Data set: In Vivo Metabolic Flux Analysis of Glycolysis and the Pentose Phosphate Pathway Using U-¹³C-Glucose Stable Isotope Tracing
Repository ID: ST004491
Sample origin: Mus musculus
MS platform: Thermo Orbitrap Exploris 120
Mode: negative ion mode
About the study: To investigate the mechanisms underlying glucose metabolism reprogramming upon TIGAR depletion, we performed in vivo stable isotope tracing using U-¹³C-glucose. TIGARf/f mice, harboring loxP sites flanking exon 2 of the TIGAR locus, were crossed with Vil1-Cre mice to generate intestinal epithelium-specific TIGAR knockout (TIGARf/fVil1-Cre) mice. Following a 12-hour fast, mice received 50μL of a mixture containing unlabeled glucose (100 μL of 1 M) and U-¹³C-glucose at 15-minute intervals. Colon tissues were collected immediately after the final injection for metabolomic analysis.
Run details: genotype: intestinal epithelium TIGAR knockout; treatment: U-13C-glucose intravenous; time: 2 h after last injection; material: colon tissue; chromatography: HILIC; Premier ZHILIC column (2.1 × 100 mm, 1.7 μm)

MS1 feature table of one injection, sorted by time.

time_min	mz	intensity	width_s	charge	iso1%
5.36	169.9551	4.1e5	2	-	-
5.36	244.9395	3.9e5	2	-	-
5.36	144.9760	3.1e5	2	-	-
5.36	366.8650	2.7e5	2	-	-
5.37	231.9555	1.3e6	3	-	-
5.37	228.9446	8.7e5	4	-	-
5.37	272.8832	7.7e5	10	-	-
5.37	165.9602	7.0e5	2	-	-
5.37	231.0623	4.0e5	2	-	-
5.37	321.9908	3.3e5	3	-	-
5.37	330.9877	2.8e5	2	-	-
5.37	287.0498	2.8e5	3	-	-
5.37	261.0728	9.8e5	2	1	17
5.37	249.9665	9.4e5	5	1	23
5.37	360.9980	4.2e5	2	-	-
5.37	126.9654	3.3e5	3	-	-
5.38	195.9058	1.2e6	2	-	-
5.38	99.9257	8.6e5	3	-	-
5.38	118.9269	2.5e5	3	-	-
5.39	191.0198	1.5e6	2	-	-
5.39	115.9208	1.4e6	2	-	-
5.39	176.8953	4.7e5	3	-	-
5.39	192.9114	5.7e5	3	-	-
5.39	135.8948	3.1e5	3	-	-
5.39	304.9791	2.9e5	11	-	-
5.40	124.0074	9.6e5	1	-	-
5.40	134.0472	3.9e5	2	1	10
5.40	199.8510	8.3e5	10	-	-
5.40	242.8728	2.9e5	9	-	-
5.41	195.9058	1.5e6	3	-	-
5.41	236.9528	3.7e5	11	-	-
5.41	224.0234	2.2e6	2	1	18
5.41	124.0074	1.5e6	2	-	-
5.41	192.9114	5.1e5	4	-	-
5.43	88.0404	7.0e5	3	-	-
5.44	78.9590	4.3e5	6	-	-
5.44	439.9669	3.7e5	3	-	-
5.44	647.0645	3.4e5	2	1	23
5.44	420.9594	3.1e5	2	-	-
5.44	500.9312	2.9e5	2	1	33
5.44	287.9817	7.9e5	2	1	14
5.44	188.0564	4.9e5	2	1	16
5.44	345.0101	2.7e5	3	1	14
5.45	112.0516	1.1e6	6	-	-
5.45	117.9287	1.2e6	6	-	-
5.46	132.0303	8.1e5	4	-	-
5.46	130.0510	1.1e6	1	-	-
5.46	118.9269	4.1e5	5	-	-
5.47	340.7960	4.2e5	9	1	18
5.47	274.9661	6.6e5	2	-	-
5.47	211.9656	3.8e5	2	1	13
5.47	276.9766	2.5e5	2	-	-
5.48	114.0197	1.3e6	2	1	12
5.48	88.0404	1.3e6	2	-	-
5.48	130.0510	1.2e6	2	1	14
5.48	114.9341	6.6e5	11	-	-
5.48	156.0303	4.8e5	2	1	12
5.48	271.9716	4.6e5	2	1	11
5.48	177.0508	4.5e5	2	-	-
5.48	117.9287	1.5e6	2	1	10
5.48	234.8722	4.9e5	10	-	-
5.48	168.9893	5.2e5	5	-	-
5.48	160.0615	4.8e5	1	1	8
5.48	236.8705	2.8e5	10	-	-
5.49	191.9838	8.4e5	13	-	-
5.49	240.8707	7.6e5	10	-	-
5.49	118.9269	4.3e5	4	-	-
5.49	117.9287	1.5e6	4	-	-
5.49	237.8712	5.3e5	10	-	-
5.49	217.0030	3.8e5	21	-	-
5.49	239.8714	2.8e5	9	-	-
5.50	236.9713	1.8e6	11	-	-
5.50	192.9114	5.0e5	5	-	-
5.50	118.9269	3.4e5	2	-	-
5.50	238.8701	5.2e5	10	-	-
5.51	338.7953	2.8e5	9	-	-
5.51	218.9583	2.8e5	10	-	-
5.51	195.9058	1.4e6	6	1	12
5.51	89.0244	9.5e5	2	-	-
5.51	141.0169	8.2e5	12	-	-
5.51	337.7965	2.7e5	9	-	-
5.52	145.0142	4.4e5	1	-	-
5.52	239.8714	2.7e5	1	-	-
5.52	171.0063	3.7e5	1	-	-
5.52	135.8948	3.5e5	8	-	-
5.53	244.9396	4.2e5	2	-	-
5.53	115.9207	2.7e5	3	-	-
5.53	101.0244	2.1e6	2	-	-
5.53	200.9497	1.8e6	2	1	15
5.53	145.0143	1.1e6	2	-	-
5.53	156.9598	5.1e5	2	1	15
5.53	168.9893	4.8e5	3	-	-
5.53	226.9290	4.2e5	2	1	19
5.53	102.0278	3.9e5	2	-	-
5.53	135.8948	3.6e5	7	-	-
5.53	662.9922	3.3e5	3	1	48
5.54	100.9336	7.9e5	2	-	-
5.54	114.9493	5.1e5	14	-	-
5.54	159.9392	4.1e5	14	-	-
5.54	422.9540	3.6e5	2	-	-
5.54	558.0644	2.5e6	2	1	21
5.54	391.0326	1.2e6	3	1	17
5.54	96.9696	7.9e5	1	-	-
5.54	287.9451	5.1e5	2	-	-
5.54	111.0200	4.6e5	3	-	-
5.54	351.9190	4.4e5	2	-	-
5.54	628.0563	4.3e5	3	1	35
5.54	390.0362	3.1e5	2	-	-
5.55	348.9089	2.4e6	2	1	13
5.55	234.9105	1.9e6	2	1	8
5.55	705.9996	1.5e6	2	1	41
5.55	370.8568	1.1e6	2	1	22
5.55	191.0197	1.0e6	2	-	-
5.55	322.8358	7.2e5	2	1	24
5.55	302.5336	5.6e5	2	2	36
5.55	198.8932	5.1e5	4	-	-
5.55	262.8147	4.9e5	2	-	-
5.55	352.8463	4.6e5	2	1	32
5.55	134.0472	3.9e5	13	-	-
5.55	222.9105	3.2e5	2	-	-
5.55	326.9428	2.9e5	2	-	-
5.55	210.9105	2.6e5	3	-	-
5.55	494.0472	2.5e5	2	-	-
5.55	246.8197	2.4e5	3	-	-
5.55	99.0088	2.2e6	1	-	-
5.55	174.0162	1.9e6	1	-	-
5.55	203.0866	9.8e5	4	-	-
5.55	346.0301	9.6e5	2	-	-
5.55	179.8844	5.7e5	3	-	-
5.55	258.0385	5.7e5	2	-	-
5.55	75.0361	4.8e5	1	-	-
5.55	252.9211	3.8e5	2	-	-
5.55	235.9107	2.6e5	2	-	-
5.55	710.0123	2.5e5	2	1	57
5.55	635.5371	2.5e5	1	2	56
5.56	174.0164	2.3e6	2	-	-
5.56	180.8999	2.3e6	1	-	-
5.56	197.8950	1.7e6	2	1	15
5.56	211.0013	9.5e5	2	-	-
5.56	194.9004	9.2e5	2	-	-
5.56	401.0255	8.1e5	2	1	19
5.56	164.9050	4.1e5	4	-	-
5.56	329.9372	4.0e5	3	-	-
5.56	176.8898	3.5e5	3	-	-
5.56	237.9206	3.1e5	2	-	-
5.56	74.0328	2.3e6	2	-	-
5.56	112.0517	1.1e6	14	-	-
5.56	198.9340	7.1e5	2	1	14
5.56	201.0710	6.0e5	4	1	19
5.56	217.9447	5.3e5	2	1	27
5.56	100.0121	5.0e5	2	-	-
5.56	154.9442	3.3e5	2	-	-
5.57	179.8921	2.2e6	2	-	-
5.57	519.0536	1.7e6	2	1	20
5.57	202.0788	1.5e6	4	-	-
5.57	577.0589	6.3e5	2	1	21
5.57	409.0431	5.7e5	3	-	-
5.57	522.0635	3.0e5	2	-	-
5.57	253.0499	2.5e5	2	-	-
5.57	341.0043	9.1e5	2	1	28
5.57	352.0565	6.1e5	2	1	28
5.57	344.0144	4.9e5	2	-	-
5.57	120.0293	3.0e5	2	-	-
5.58	192.8999	1.4e6	2	-	-
5.58	191.0197	1.4e6	2	1	20
5.58	266.9216	9.4e5	2	1	14
5.58	350.0499	6.7e5	3	-	-
5.58	111.0088	5.0e5	4	-	-
5.58	133.0143	4.3e5	10	-	-
5.58	269.9315	3.6e5	2	-	-
5.58	314.0188	3.1e5	2	-	-
5.58	695.0868	1.6e6	2	1	33
5.58	172.0008	9.1e5	2	-	-
5.58	338.9887	7.9e5	2	1	25
5.58	197.9027	7.7e5	3	-	-
5.58	193.9033	6.3e5	2	-	-
5.58	463.9780	6.3e5	3	-	-
5.58	220.8948	5.8e5	2	-	-
5.58	250.9055	4.6e5	2	-	-
5.58	369.0217	4.5e5	2	1	17
5.58	348.0369	2.7e5	3	-	-
5.58	444.9706	2.4e5	2	-	-
5.58	269.9161	1.9e6	3	-	-
5.58	517.0378	1.1e6	2	1	29
5.58	272.9262	7.4e5	2	1	20
5.58	341.9988	5.2e5	2	-	-
5.58	181.9001	4.5e5	3	-	-
5.58	351.0532	4.4e5	2	-	-
5.58	520.0472	4.4e5	2	-	-
5.58	349.9033	2.6e5	2	-	-
5.58	195.9921	2.6e5	2	-	-
5.58	152.0023	2.5e5	2	-	-
5.58	222.9016	2.4e5	3	-	-
5.59	382.5503	1.8e6	3	2	23
5.59	766.1079	6.0e5	3	1	23
5.59	232.8949	4.8e5	2	-	-
5.59	462.9807	4.5e5	3	-	-
5.59	136.0074	4.4e5	1	-	-
5.59	135.0298	2.6e5	2	-	-
5.59	178.9055	2.6e5	3	-	-
